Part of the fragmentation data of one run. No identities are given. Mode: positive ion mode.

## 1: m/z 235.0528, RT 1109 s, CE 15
m/z 138.950 (100) 138.944 (46) 164.965 (38) 188.995 (30) 122.955 (24) 177.998 (24) 112.952 (23) 79.053 (23) 139.948 (22) 190.975 (22) 217.046 (19) 104.944 (17) 162.126 (17) 153.981 (16) 135.009 (14) 158.018 (13) 166.102 (12) 78.987 (11) 196.976 (11) 219.108 (11) 111.986 (10) 158.952 (10) 194.973 (10) 117.055 (10).

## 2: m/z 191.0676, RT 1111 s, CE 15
m/z 173.117 (100) 93.001 (94) 159.045 (87) 131.014 (81) 157.960 (70) 78.985 (69) 133.030 (67) 169.111 (63) 175.988 (54) 116.995 (54) 77.007 (53) 154.889 (52) 103.017 (38) 152.114 (36) 157.017 (32) 160.038 (31) 64.988 (28) 77.038 (28) 124.099 (25) 117.035 (24) 117.002 (24) 123.089 (21) 97.011 (20) 81.070 (17) 183.924 (17) 80.979 (16).

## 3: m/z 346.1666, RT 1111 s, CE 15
m/z 346.166 (100) 219.011 (21) 219.005 (19) 261.052 (18) 200.998 (18) 122.956 (17) 138.948 (14) 151.106 (11) 190.978 (10) 164.961 (10) 137.105 (9) 329.163 (9) 328.158 (8) 165.122 (7) 162.982 (7) 172.966 (7) 163.985 (6) 81.002 (6) 156.959 (6) 139.949 (5) 220.008 (5) 165.962 (5) 202.001 (4) 176.998 (4) 159.046 (4) 136.086 (4) 140.963 (3) 104.945 (3).

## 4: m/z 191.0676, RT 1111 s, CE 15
m/z 78.983 (100) 87.026 (88) 119.014 (84) 159.047 (68) 138.100 (60) 101.006 (49) 113.004 (49) 131.011 (48) 133.029 (47) 92.998 (43) 141.033 (37) 159.042 (35) 116.998 (34) 171.014 (34) 133.034 (29) 77.037 (26) 85.011 (26) 189.061 (23) 115.017 (18) 63.989 (17).

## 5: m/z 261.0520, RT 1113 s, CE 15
m/z 158.036 (100) 166.004 (90) 223.005 (88) 73.884 (86) 119.896 (83) 165.093 (82) 104.944 (81) 228.278 (74) 244.855 (68) 202.167 (63) 143.078 (60) 144.837 (60) 253.789 (53) 222.890 (52) 103.134 (51) 202.067 (51) 137.829 (50) 159.046 (50) 162.986 (50) 107.110 (48) 100.860 (46) 135.086 (46) 105.042 (43) 234.935 (43) 240.969 (43) 82.949 (42) 118.113 (42) 161.881 (42).

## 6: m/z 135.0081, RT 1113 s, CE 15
m/z 78.984 (100) 91.018 (26) 62.991 (23) 82.053 (20).

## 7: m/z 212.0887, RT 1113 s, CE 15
m/z 77.912 (100) 81.025 (100) 91.023 (92) 140.964 (72) 79.001 (66) 176.069 (66) 154.997 (62) 159.044 (55) 173.074 (49) 90.903 (45) 122.989 (44) 115.017 (40) 130.046 (40) 138.946 (40) 200.100 (40) 194.125 (36) 133.924 (34) 177.068 (34) 111.090 (32) 152.965 (32).

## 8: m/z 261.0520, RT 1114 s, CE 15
m/z 200.997 (100) 219.008 (96) 138.949 (90) 164.964 (89) 135.008 (80) 136.006 (68) 122.955 (53) 143.078 (51) 227.078 (47) 99.089 (46) 104.944 (43) 176.962 (41) 140.061 (38) 109.077 (37) 146.953 (37) 244.036 (37) 140.966 (36) 190.979 (36) 80.981 (35) 156.960 (34) 79.990 (32) 124.955 (32) 81.073 (29) 123.076 (29) 162.985 (29) 204.028 (29) 142.960 (26) 148.970 (26).

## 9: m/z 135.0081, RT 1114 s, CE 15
m/z 109.075 (100) 87.355 (69) 135.005 (54) 54.646 (37).

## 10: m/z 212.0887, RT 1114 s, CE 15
m/z 78.985 (100) 146.076 (78) 109.075 (70) 177.066 (65) 159.047 (56) 104.997 (54) 176.999 (54) 176.068 (46) 123.952 (43) 139.896 (43) 142.062 (43) 140.964 (41) 152.960 (41) 56.052 (38).

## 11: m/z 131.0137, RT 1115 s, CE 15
m/z 104.997 (100) 75.549 (72) 103.020 (44).

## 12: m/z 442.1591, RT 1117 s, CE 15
m/z 159.044 (100) 410.738 (64) 135.008 (54) 67.009 (52) 419.479 (51) 378.807 (44) 189.915 (41) 151.956 (40) 338.830 (39) 432.357 (38) 365.347 (34) 256.140 (32) 392.693 (30) 311.798 (26) 50.996 (24) 75.886 (24) 330.845 (24) 163.847 (24) 152.118 (23) 248.060 (23) 290.879 (23) 78.986 (23) 429.096 (23) 276.772 (22) 214.038 (22) 71.090 (21) 160.876 (21) 327.210 (21).

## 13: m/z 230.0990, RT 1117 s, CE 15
m/z 164.111 (100) 159.042 (98) 93.000 (90) 151.082 (63) 115.022 (63) 99.856 (59) 105.992 (59) 113.009 (59) 143.014 (59) 149.940 (59) 153.085 (56) 131.012 (54) 122.991 (51) 132.991 (46) 157.083 (46) 103.021 (46) 223.124 (44) 138.985 (44) 62.991 (41) 150.933 (41) 116.998 (39) 108.993 (37) 168.994 (37).

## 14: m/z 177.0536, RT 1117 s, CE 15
m/z 78.984 (100) 116.998 (61) 135.009 (56) 62.991 (28) 101.006 (28) 159.047 (27) 129.035 (24) 104.999 (17) 131.014 (16) 116.992 (15) 115.017 (13) 97.011 (12) 137.005 (10) 74.096 (9) 113.004 (9) 159.042 (9) 114.007 (9) 85.011 (8) 142.036 (8) 131.110 (8) 160.043 (7) 160.051 (7).

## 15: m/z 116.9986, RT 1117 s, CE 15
m/z 116.999 (100) 76.340 (70).

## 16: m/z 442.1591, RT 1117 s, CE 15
m/z 159.046 (100) 131.014 (24) 103.021 (15) 195.081 (13) 160.047 (12) 277.208 (10) 177.055 (9) 425.423 (7) 415.310 (6) 78.984 (6) 215.000 (6) 426.808 (6) 182.915 (5) 423.455 (5) 212.928 (5) 221.008 (5) 317.009 (5) 158.136 (5) 224.926 (5) 391.042 (5) 131.019 (5) 428.145 (5) 248.980 (4) 178.979 (4) 219.007 (4) 121.066 (4) 116.927 (3).

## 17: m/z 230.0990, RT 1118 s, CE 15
m/z 159.044 (100) 116.999 (86) 131.012 (84) 78.985 (83) 133.006 (70) 104.017 (67) 177.125 (56) 120.018 (51) 149.130 (49) 53.040 (44) 135.008 (44) 184.029 (42) 230.100 (42) 133.072 (37) 77.873 (35) 149.946 (35) 160.051 (33) 78.989 (26).

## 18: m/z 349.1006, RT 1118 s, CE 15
m/z 122.955 (100) 219.007 (87) 138.949 (79) 261.052 (56) 200.999 (54) 156.962 (43) 164.962 (31) 221.004 (29) 162.983 (26) 140.965 (24) 220.005 (22) 81.069 (22) 190.978 (21) 190.972 (20) 163.985 (16) 182.990 (16) 146.954 (16) 79.054 (14) 245.091 (14) 172.969 (14) 78.983 (14) 156.958 (13) 169.788 (12) 186.979 (12) 262.057 (11) 180.993 (11) 140.947 (11) 178.001 (11).

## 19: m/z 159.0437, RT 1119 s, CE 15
m/z 140.006 (100) 130.121 (91) 137.042 (76) 101.931 (75) 93.017 (74) 143.176 (67) 79.080 (63) 116.998 (63) 135.024 (63) 135.075 (63) 93.968 (61) 137.963 (61) 105.021 (58) 136.026 (58) 155.806 (57) 102.127 (57) 69.071 (55) 159.043 (55) 107.018 (54) 85.041 (53) 90.092 (53) 116.845 (53) 133.139 (51) 77.928 (49) 95.124 (49) 50.081 (45) 99.028 (45) 67.077 (43).

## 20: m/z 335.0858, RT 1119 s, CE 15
m/z 138.949 (100) 219.007 (53) 261.052 (50) 122.955 (40) 156.959 (36) 164.964 (24) 200.998 (24) 159.045 (21) 190.977 (19) 202.978 (19) 194.971 (17) 162.984 (14) 81.070 (14) 140.945 (10) 220.010 (10) 189.000 (9) 117.001 (8) 146.952 (8) 220.987 (7) 176.958 (7) 191.980 (7) 79.054 (7) 182.986 (7) 139.943 (6) 262.053 (6) 104.946 (5) 321.136 (5) 195.971 (5).

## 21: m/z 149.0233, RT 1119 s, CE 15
m/z 78.984 (100) 93.002 (67) 85.959 (35) 149.026 (35).

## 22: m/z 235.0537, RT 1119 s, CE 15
m/z 138.950 (100) 156.958 (43) 139.949 (34) 200.999 (26) 140.947 (22) 122.954 (17) 177.040 (15) 166.944 (12) 104.998 (10) 176.984 (9) 194.972 (9) 79.053 (8) 120.938 (6) 157.959 (6) 202.081 (6).

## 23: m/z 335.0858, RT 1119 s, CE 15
m/z 138.949 (100) 261.052 (32) 219.008 (31) 122.954 (21) 164.964 (20) 162.984 (19) 190.977 (16) 156.959 (14) 262.058 (13) 159.043 (12) 79.055 (12) 202.978 (12) 200.999 (11) 139.949 (9) 146.953 (8) 194.969 (7) 140.945 (7) 321.136 (6) 176.999 (6) 78.984 (6) 220.006 (5) 191.979 (5) 189.000 (5) 263.051 (5) 113.004 (5) 140.963 (4) 208.986 (4) 131.014 (4).

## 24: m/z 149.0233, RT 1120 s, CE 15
m/z 132.100 (100) 106.067 (70) 124.087 (64) 77.005 (58) 114.091 (54).

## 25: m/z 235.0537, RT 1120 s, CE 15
m/z 138.949 (100) 104.944 (15) 164.961 (13) 142.945 (11) 152.966 (10) 159.044 (10) 104.022 (10) 140.943 (8) 180.997 (8) 157.958 (7) 81.070 (7) 235.050 (7) 177.107 (6) 214.827 (6) 219.006 (6) 156.955 (5) 156.960 (5) 164.118 (5) 220.980 (5) 166.946 (5) 212.978 (4) 104.012 (4) 122.955 (4) 139.082 (4) 139.948 (4) 140.967 (4) 124.971 (4).

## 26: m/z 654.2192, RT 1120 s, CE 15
m/z 159.045 (100) 177.055 (90) 135.008 (37) 362.221 (34) 511.510 (29) 561.751 (23) 132.014 (21) 384.311 (21) 292.062 (18) 371.174 (18) 601.744 (18) 476.858 (18) 484.339 (18) 495.436 (16) 576.580 (16) 593.623 (16) 81.069 (14) 137.005 (14) 310.943 (14) 521.005 (14) 521.280 (14) 269.303 (14) 323.043 (13) 522.372 (13) 112.143 (12) 537.714 (12) 283.093 (11) 481.797 (11).

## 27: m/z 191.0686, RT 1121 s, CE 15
m/z 163.083 (100) 137.956 (86) 61.028 (85) 87.010 (74) 98.990 (72) 159.044 (69) 74.037 (66) 101.884 (65) 99.056 (60) 182.045 (60) 125.146 (58) 147.188 (57) 77.039 (55) 184.201 (51) 59.013 (49) 52.008 (48) 56.056 (47) 189.173 (46) 78.894 (45) 91.020 (45) 173.168 (45) 155.114 (44) 117.001 (43) 70.996 (42) 92.896 (42) 65.044 (41) 79.002 (41) 166.842 (41).

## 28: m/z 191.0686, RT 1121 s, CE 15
m/z 159.044 (100) 85.010 (53) 148.964 (45) 77.006 (41) 104.022 (40) 111.026 (39) 152.118 (34) 159.040 (33) 117.994 (33) 101.004 (32) 103.021 (31) 116.025 (28) 116.999 (25) 85.014 (24) 86.989 (24) 131.010 (21) 141.036 (19) 158.032 (19) 78.989 (19) 131.017 (18) 62.989 (18) 93.002 (18) 85.067 (18) 149.079 (17) 149.025 (16) 157.027 (16) 86.009 (16) 133.029 (15).

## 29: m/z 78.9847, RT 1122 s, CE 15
m/z 51.514 (100).

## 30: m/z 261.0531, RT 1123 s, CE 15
m/z 89.021 (100) 224.096 (95) 200.035 (90) 61.920 (86) 185.825 (84) 89.028 (82) 158.835 (81) 252.169 (81) 122.956 (76) 145.844 (75) 162.805 (75) 98.944 (74) 208.108 (74) 89.126 (73) 98.062 (73) 213.253 (73) 240.011 (73) 161.051 (71) 97.990 (70) 118.025 (70) 162.982 (70) 53.064 (69) 174.029 (68) 125.129 (66) 171.177 (64) 119.084 (64) 65.960 (63) 80.061 (62).

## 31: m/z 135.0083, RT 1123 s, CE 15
m/z 116.598 (100) 71.469 (42) 53.124 (12) 56.207 (10) 78.984 (5) 58.401 (4) 50.627 (4) 91.052 (4).

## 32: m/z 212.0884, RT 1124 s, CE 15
m/z 159.847 (100) 158.877 (71) 159.040 (7) 138.951 (6) 139.947 (6) 122.953 (6) 141.035 (5) 78.984 (5) 156.074 (5) 111.088 (4) 103.020 (4) 71.005 (4) 138.947 (4) 176.067 (4) 159.899 (3) 105.864 (3).

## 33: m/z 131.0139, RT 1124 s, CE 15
m/z 107.992 (100) 101.001 (31) 92.998 (24) 61.992 (17) 76.033 (17).

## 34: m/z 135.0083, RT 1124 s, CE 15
m/z 135.012 (100) 78.985 (90) 135.006 (60).

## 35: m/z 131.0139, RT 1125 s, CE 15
m/z 93.002 (100) 123.527 (91).

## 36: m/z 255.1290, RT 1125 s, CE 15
m/z 202.082 (100) 138.950 (67) 156.957 (52) 97.103 (43) 240.099 (43) 157.963 (36) 78.984 (32) 139.951 (30) 183.117 (29) 152.113 (27) 212.138 (24) 116.996 (23) 158.060 (23) 134.022 (22) 238.098 (22) 157.958 (21) 122.952 (21) 146.952 (19) 143.081 (17) 92.966 (17) 117.028 (16) 178.966 (16) 194.975 (16) 199.089 (16) 80.982 (15) 100.075 (15) 113.950 (15) 124.968 (15).

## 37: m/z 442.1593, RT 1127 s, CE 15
m/z 159.043 (100) 430.714 (52) 304.894 (43) 376.047 (35) 386.336 (33) 135.007 (33) 349.230 (32) 84.008 (32) 339.310 (32) 50.967 (31) 204.075 (31) 236.170 (30) 257.711 (29) 322.165 (29) 55.897 (28) 180.908 (28) 223.795 (27) 84.883 (27) 281.769 (27) 201.035 (26) 60.902 (25) 332.708 (25) 78.924 (25) 64.057 (24) 332.697 (24) 150.855 (24) 429.463 (24) 241.984 (23).

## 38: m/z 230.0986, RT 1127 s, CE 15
m/z 116.998 (100) 135.008 (74) 133.994 (73) 115.022 (59) 165.929 (44) 135.025 (40) 124.958 (37) 106.960 (33) 135.089 (27) 142.011 (27) 154.979 (27) 159.044 (26) 160.046 (26) 212.906 (26) 214.096 (26) 166.119 (23) 174.123 (23) 157.834 (22) 137.088 (21) 168.994 (21) 124.971 (19).

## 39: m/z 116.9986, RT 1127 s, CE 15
m/z 65.864 (100) 61.652 (31) 56.572 (30) 53.010 (16) 61.684 (11) 107.925 (7).

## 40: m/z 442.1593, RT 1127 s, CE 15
m/z 159.043 (100) 83.069 (48) 149.042 (29) 159.047 (27) 177.050 (26) 203.017 (25) 135.012 (24) 333.981 (19) 62.989 (17) 266.980 (16) 233.775 (15) 131.010 (15) 287.300 (15) 235.090 (14) 335.790 (14) 78.983 (12) 160.050 (12) 250.148 (11) 116.018 (11) 424.437 (10) 116.997 (10) 53.898 (10) 161.050 (9) 261.982 (9) 105.035 (9) 302.132 (8) 334.142 (8) 373.106 (8).

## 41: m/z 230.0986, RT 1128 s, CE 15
m/z 78.984 (100) 141.034 (69) 149.082 (67) 124.972 (52) 183.010 (41) 190.102 (40) 116.999 (32) 168.146 (31) 147.003 (30) 174.052 (30) 111.090 (30) 115.017 (27) 159.040 (26) 105.001 (21) 224.283 (20) 131.012 (19) 173.019 (19).

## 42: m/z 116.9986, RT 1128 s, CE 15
m/z 78.475 (100) 51.329 (84).

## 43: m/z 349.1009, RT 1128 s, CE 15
m/z 219.008 (100) 261.051 (81) 122.954 (69) 162.984 (68) 138.951 (64) 190.978 (56) 86.913 (46) 79.054 (45) 105.109 (36) 237.217 (35) 176.962 (31) 236.133 (30) 238.014 (30) 202.004 (29) 73.063 (28) 187.182 (26) 235.858 (26) 221.043 (25) 241.755 (24) 341.126 (23) 188.996 (22) 278.118 (22) 186.986 (22) 316.791 (22) 203.123 (21) 221.002 (21) 317.001 (21) 333.124 (21).

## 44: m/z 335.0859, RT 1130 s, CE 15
m/z 138.949 (100) 261.052 (78) 219.008 (72) 122.955 (54) 200.997 (37) 156.958 (33) 164.963 (31) 159.043 (28) 190.979 (25) 202.977 (24) 162.983 (23) 194.973 (23) 81.070 (20) 140.946 (19) 140.964 (17) 146.953 (16) 221.006 (13) 176.962 (12) 139.948 (11) 321.137 (11) 220.987 (10) 302.139 (10) 262.058 (9) 162.987 (9) 120.939 (9) 122.960 (8) 124.951 (8) 150.966 (8).

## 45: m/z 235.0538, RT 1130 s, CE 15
m/z 138.947 (100) 184.957 (45) 202.083 (35) 174.979 (31) 158.954 (28) 202.092 (27) 176.137 (24) 177.002 (24) 219.106 (21) 141.100 (20) 154.978 (20) 156.954 (20) 191.827 (20) 189.097 (19) 194.977 (14) 218.124 (14).

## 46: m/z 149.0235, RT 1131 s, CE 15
m/z 134.043 (100) 132.099 (71) 149.022 (67).

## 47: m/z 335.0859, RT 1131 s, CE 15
m/z 138.949 (100) 219.008 (38) 261.052 (30) 122.954 (23) 156.958 (20) 164.963 (19) 162.983 (16) 159.042 (16) 200.997 (12) 78.985 (11) 220.009 (9) 202.978 (8) 176.998 (8) 194.972 (8) 139.949 (8) 221.004 (8) 176.963 (7) 174.984 (7) 190.981 (6) 140.944 (6) 189.000 (6) 146.955 (6) 104.946 (6) 321.137 (5) 79.054 (5) 192.958 (5) 182.987 (5) 203.015 (5).

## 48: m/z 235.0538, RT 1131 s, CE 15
m/z 138.948 (100) 194.974 (36) 78.984 (27) 151.023 (18) 156.959 (18) 182.969 (18) 197.041 (17) 138.998 (15) 136.970 (14) 140.945 (13) 218.043 (12) 158.989 (11) 166.936 (11) 159.042 (11) 148.107 (10) 235.057 (10) 157.960 (10) 201.001 (9).

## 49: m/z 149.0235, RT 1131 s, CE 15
m/z 107.146 (100) 96.994 (65) 149.025 (52) 77.006 (48) 132.100 (35) 132.996 (31) 114.090 (27).

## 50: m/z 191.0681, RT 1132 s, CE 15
m/z 86.990 (100) 133.029 (90) 101.002 (73) 141.034 (60) 78.984 (54) 121.017 (52) 93.000 (52) 91.020 (48) 129.036 (48) 101.043 (44) 133.008 (43) 131.015 (41) 77.006 (38) 113.003 (36) 166.094 (35) 62.991 (32) 149.023 (32) 158.033 (30) 95.014 (29) 117.000 (29) 119.015 (28) 104.997 (24) 152.114 (22).

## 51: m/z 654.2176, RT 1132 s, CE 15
m/z 159.044 (100) 177.052 (83) 523.980 (25) 160.045 (23) 177.057 (22) 568.862 (21) 600.843 (21) 261.313 (14) 547.718 (14) 494.596 (12) 135.005 (12) 578.669 (12) 178.050 (12) 68.954 (11) 514.212 (11) 171.154 (10) 160.049 (9) 524.172 (9) 134.997 (8) 336.086 (8) 562.002 (8) 586.478 (8) 636.623 (8).

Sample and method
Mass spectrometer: Waters SYNAPT G2-S
